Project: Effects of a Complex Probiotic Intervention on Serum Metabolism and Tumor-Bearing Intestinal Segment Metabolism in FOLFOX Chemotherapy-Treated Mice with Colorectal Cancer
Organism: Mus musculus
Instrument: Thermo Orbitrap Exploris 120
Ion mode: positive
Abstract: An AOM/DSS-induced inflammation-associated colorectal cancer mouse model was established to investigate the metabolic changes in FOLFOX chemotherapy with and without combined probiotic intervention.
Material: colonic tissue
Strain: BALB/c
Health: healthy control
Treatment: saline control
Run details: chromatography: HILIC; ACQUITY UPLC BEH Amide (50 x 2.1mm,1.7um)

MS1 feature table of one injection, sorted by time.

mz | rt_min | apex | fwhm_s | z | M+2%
590.120 | 4.13 | 1.8e5 | 4 | - | -
218.150 | 4.14 | 1.2e6 | 6 | 1 | -
212.043 | 4.14 | 2.4e5 | 3 | - | -
290.964 | 4.14 | 2.3e5 | 11 | - | -
188.114 | 4.14 | 2.1e5 | 6 | - | -
248.160 | 4.14 | 1.8e5 | 10 | - | -
315.080 | 4.15 | 2.2e6 | 4 | 1 | -
262.151 | 4.15 | 1.3e6 | 6 | 1 | -
244.022 | 4.15 | 9.7e5 | 3 | - | -
275.160 | 4.15 | 7.5e5 | 7 | - | -
266.004 | 4.15 | 6.1e5 | 3 | - | -
290.146 | 4.15 | 5.4e5 | 5 | - | -
140.002 | 4.15 | 5.2e5 | 39 | - | -
274.990 | 4.15 | 4.4e5 | 10 | - | -
364.065 | 4.15 | 4.1e5 | 8 | - | -
331.044 | 4.15 | 3.0e5 | 4 | - | -
184.958 | 4.15 | 2.3e5 | 9 | - | -
287.985 | 4.15 | 2.1e5 | 3 | - | -
211.192 | 4.15 | 1.7e5 | 26 | - | -
489.115 | 4.16 | 5.6e5 | 3 | - | -
374.215 | 4.16 | 3.0e5 | 7 | - | -
361.079 | 4.18 | 2.7e6 | 4 | 1 | 21
339.097 | 4.18 | 2.5e6 | 4 | 1 | -
377.053 | 4.18 | 8.5e5 | 4 | - | -
174.135 | 4.18 | 7.6e5 | 6 | 1 | -
261.156 | 4.18 | 7.5e5 | 4 | - | -
170.092 | 4.18 | 5.2e5 | 26 | - | -
383.061 | 4.18 | 4.3e5 | 4 | - | -
420.163 | 4.18 | 3.4e5 | 3 | - | -
399.036 | 4.18 | 1.8e5 | 3 | - | -
182.058 | 4.18 | 1.7e5 | 4 | - | -
405.043 | 4.18 | 1.6e5 | 3 | - | -
270.169 | 4.18 | 1.6e5 | 5 | - | -
232.140 | 4.19 | 2.5e6 | 8 | 1 | 17
345.071 | 4.19 | 2.2e6 | 5 | 1 | -
188.176 | 4.19 | 1.4e6 | 24 | 1 | -
72.081 | 4.19 | 9.0e5 | 22 | - | -
89.107 | 4.19 | 7.5e5 | 22 | - | -
146.165 | 4.19 | 6.1e5 | 17 | - | -
654.096 | 4.19 | 4.8e5 | 3 | - | -
245.149 | 4.19 | 3.4e5 | 5 | - | -
204.087 | 4.19 | 3.0e5 | 5 | - | -
447.068 | 4.19 | 2.8e5 | 3 | - | -
544.284 | 4.19 | 2.4e5 | 4 | - | -
84.081 | 4.19 | 2.2e5 | 24 | - | -
343.234 | 4.19 | 2.0e5 | 6 | - | -
300.202 | 4.19 | 1.9e5 | 14 | - | -
423.048 | 4.19 | 1.7e5 | 4 | - | -
404.225 | 4.19 | 1.6e5 | 12 | - | -
229.154 | 4.19 | 1.5e5 | 27 | - | -
213.098 | 4.19 | 1.5e5 | 23 | - | -
337.143 | 4.19 | 1.5e5 | 69 | - | -
356.076 | 4.20 | 1.6e6 | 3 | - | -
122.081 | 4.20 | 1.2e6 | 31 | - | -
378.058 | 4.20 | 6.6e5 | 3 | - | -
110.071 | 4.20 | 3.9e5 | 25 | - | -
400.040 | 4.20 | 2.5e5 | 3 | - | -
323.169 | 4.20 | 1.7e5 | 4 | - | -
104.992 | 4.20 | 1.6e5 | 24 | - | -
349.054 | 4.21 | 1.4e6 | 6 | 1 | -
371.036 | 4.21 | 7.1e5 | 6 | 1 | -
137.046 | 4.21 | 3.5e5 | 34 | - | -
343.209 | 4.21 | 3.4e5 | 9 | - | -
387.011 | 4.21 | 2.1e5 | 6 | - | -
390.210 | 4.21 | 1.7e5 | 7 | - | -
124.024 | 4.21 | 1.7e5 | 38 | - | -
191.139 | 4.21 | 1.5e5 | 26 | - | -
308.102 | 4.22 | 2.0e6 | 4 | 1 | 5
275.171 | 4.22 | 4.5e5 | 5 | - | -
407.229 | 4.22 | 3.5e5 | 5 | 1 | -
393.019 | 4.22 | 2.0e5 | 6 | - | -
284.053 | 4.24 | 9.9e5 | 5 | 1 | -
165.051 | 4.24 | 7.8e5 | 85 | - | -
324.046 | 4.24 | 6.8e5 | 6 | - | -
181.028 | 4.24 | 4.7e5 | 37 | - | -
375.199 | 4.24 | 3.9e5 | 4 | - | -
302.064 | 4.24 | 3.8e5 | 5 | - | -
140.093 | 4.24 | 2.9e5 | 10 | - | -
340.020 | 4.24 | 1.8e5 | 6 | - | -
346.027 | 4.24 | 1.7e5 | 7 | - | -
289.162 | 4.25 | 5.9e5 | 4 | - | -
107.967 | 4.25 | 2.6e5 | 23 | - | -
144.927 | 4.25 | 1.6e5 | 23 | - | -
653.112 | 4.26 | 4.9e5 | 4 | - | -
374.156 | 4.26 | 3.2e5 | 3 | - | -
263.087 | 4.26 | 2.8e5 | 5 | - | -
397.256 | 4.26 | 1.9e5 | 6 | - | -
469.158 | 4.26 | 1.8e5 | 3 | - | -
128.953 | 4.26 | 1.6e5 | 23 | - | -
78.956 | 4.26 | 1.5e5 | 23 | - | -
277.103 | 4.27 | 2.7e6 | 3 | 1 | -
272.172 | 4.27 | 1.3e6 | 5 | 1 | -
314.121 | 4.27 | 1.0e6 | 7 | 1 | -
299.085 | 4.27 | 2.8e5 | 3 | - | -
376.194 | 4.27 | 1.8e5 | 5 | - | -
249.072 | 4.27 | 1.5e5 | 4 | - | -
290.146 | 4.29 | 5.3e5 | 4 | - | -
428.037 | 4.30 | 1.4e6 | 6 | 1 | -
276.155 | 4.30 | 5.0e5 | 4 | - | -
450.019 | 4.30 | 4.3e5 | 6 | - | -
340.081 | 4.30 | 3.2e5 | 4 | - | -
234.087 | 4.30 | 1.5e5 | 4 | - | -
200.953 | 4.31 | 7.7e5 | 4 | - | -
324.059 | 4.31 | 5.8e5 | 6 | 1 | -
216.927 | 4.31 | 3.3e5 | 5 | - | -
346.041 | 4.31 | 2.7e5 | 6 | - | -
222.935 | 4.31 | 1.6e5 | 5 | - | -
255.134 | 4.32 | 2.0e5 | 9 | - | -
247.140 | 4.32 | 1.7e5 | 8 | - | -
431.236 | 4.33 | 5.3e5 | 4 | 1 | -
204.134 | 4.33 | 4.1e5 | 6 | - | -
219.005 | 4.33 | 3.2e5 | 5 | - | -
313.030 | 4.33 | 3.1e5 | 6 | - | -
574.809 | 4.33 | 1.6e5 | 4 | 2 | -
225.123 | 4.35 | 3.5e5 | 7 | - | -
364.065 | 4.36 | 9.4e5 | 7 | 1 | -
291.130 | 4.36 | 9.3e5 | 4 | 1 | -
329.193 | 4.36 | 6.7e5 | 7 | 1 | -
223.082 | 4.36 | 5.2e5 | 8 | 1 | -
157.080 | 4.36 | 4.3e5 | 23 | - | -
386.047 | 4.36 | 3.6e5 | 6 | - | -
336.048 | 4.37 | 1.5e5 | 5 | - | -
261.156 | 4.37 | 1.5e5 | 5 | - | -
134.966 | 4.38 | 2.4e5 | 22 | - | -
449.078 | 4.41 | 1.9e5 | 7 | - | -
399.145 | 4.42 | 7.8e5 | 7 | 1 | -
305.001 | 4.42 | 6.0e5 | 5 | - | -
427.095 | 4.42 | 5.7e5 | 15 | 1 | 8
320.975 | 4.42 | 4.0e5 | 5 | - | -
243.026 | 4.42 | 2.7e5 | 10 | - | -
271.152 | 4.42 | 2.1e5 | 4 | - | -
149.128 | 4.42 | 1.8e5 | 4 | - | -
220.925 | 4.42 | 1.4e5 | 10 | - | -
283.019 | 4.43 | 1.3e6 | 5 | 1 | -
368.998 | 4.43 | 7.3e5 | 3 | - | -
261.037 | 4.43 | 5.7e5 | 5 | - | -
170.058 | 4.43 | 3.4e5 | 10 | - | -
278.064 | 4.43 | 2.8e5 | 4 | - | -
225.016 | 4.43 | 2.7e5 | 4 | - | -
292.982 | 4.43 | 2.3e5 | 2 | - | -
298.993 | 4.43 | 2.3e5 | 5 | - | -
205.118 | 4.43 | 2.1e5 | 7 | - | -
223.075 | 4.43 | 2.0e5 | 30 | - | -
456.163 | 4.43 | 1.6e5 | 5 | - | -
419.225 | 4.43 | 1.5e5 | 4 | - | -
164.930 | 4.44 | 2.7e5 | 9 | - | -
402.979 | 4.44 | 2.0e5 | 4 | - | -
235.071 | 4.46 | 1.2e6 | 6 | 1 | -
142.948 | 4.46 | 5.6e5 | 13 | - | -
266.160 | 4.46 | 3.5e5 | 6 | - | -
315.080 | 4.46 | 3.3e5 | 13 | - | -
158.922 | 4.46 | 2.9e5 | 12 | - | -
584.133 | 4.47 | 5.9e5 | 3 | - | -
543.969 | 4.48 | 2.9e5 | 3 | - | -
305.949 | 4.48 | 1.6e5 | 7 | - | -
244.165 | 4.49 | 2.0e5 | 7 | - | -
433.216 | 4.49 | 1.6e5 | 4 | - | -
338.076 | 4.50 | 8.0e5 | 4 | - | -
185.990 | 4.50 | 3.8e5 | 8 | - | -
402.056 | 4.50 | 3.4e5 | 6 | - | -
389.132 | 4.50 | 2.7e5 | 7 | - | -
220.003 | 4.50 | 2.3e5 | 8 | - | -
327.009 | 4.50 | 2.0e5 | 6 | - | -
302.164 | 4.50 | 1.6e5 | 5 | - | -
283.045 | 4.52 | 9.9e5 | 6 | - | -
201.964 | 4.52 | 2.9e5 | 8 | - | -
179.982 | 4.52 | 2.6e5 | 7 | - | -
424.038 | 4.52 | 2.2e5 | 6 | - | -
424.065 | 4.52 | 1.7e5 | 5 | - | -
310.993 | 4.52 | 1.7e5 | 3 | - | -
400.225 | 4.52 | 1.6e5 | 4 | - | -
187.144 | 4.52 | 1.6e5 | 7 | - | -
164.008 | 4.53 | 1.3e6 | 7 | - | -
305.027 | 4.53 | 6.6e5 | 6 | - | -
321.952 | 4.53 | 1.9e5 | 8 | - | -
299.941 | 4.53 | 1.8e5 | 8 | - | -
283.967 | 4.54 | 3.7e5 | 8 | - | -
605.310 | 4.54 | 2.7e5 | 4 | 2 | -
401.918 | 4.54 | 2.3e5 | 9 | - | -
299.970 | 4.54 | 1.8e5 | 8 | - | -
350.067 | 4.55 | 2.3e6 | 6 | 1 | -
235.092 | 4.55 | 1.2e6 | 45 | 1 | -
464.081 | 4.55 | 5.9e5 | 3 | 1 | -
368.077 | 4.55 | 3.2e5 | 7 | - | -
174.112 | 4.55 | 1.8e5 | 9 | - | -
387.089 | 4.55 | 1.7e5 | 12 | - | -
216.134 | 4.55 | 1.7e5 | 74 | - | -
294.071 | 4.55 | 1.7e5 | 7 | - | -
374.103 | 4.55 | 1.6e5 | 6 | - | -
293.098 | 4.56 | 1.1e6 | 10 | 1 | -
307.083 | 4.56 | 2.3e5 | 5 | - | -
582.165 | 4.56 | 1.5e5 | 3 | - | -
635.141 | 4.57 | 8.2e5 | 5 | 1 | 10
754.178 | 4.57 | 2.5e5 | 4 | 1 | -
651.114 | 4.57 | 2.3e5 | 6 | - | -
669.079 | 4.57 | 2.2e5 | 7 | 1 | 48
392.114 | 4.57 | 2.0e5 | 9 | - | -
601.335 | 4.57 | 1.8e5 | 7 | - | -
463.588 | 4.58 | 3.5e5 | 3 | - | -
415.135 | 4.59 | 2.5e5 | 5 | - | -
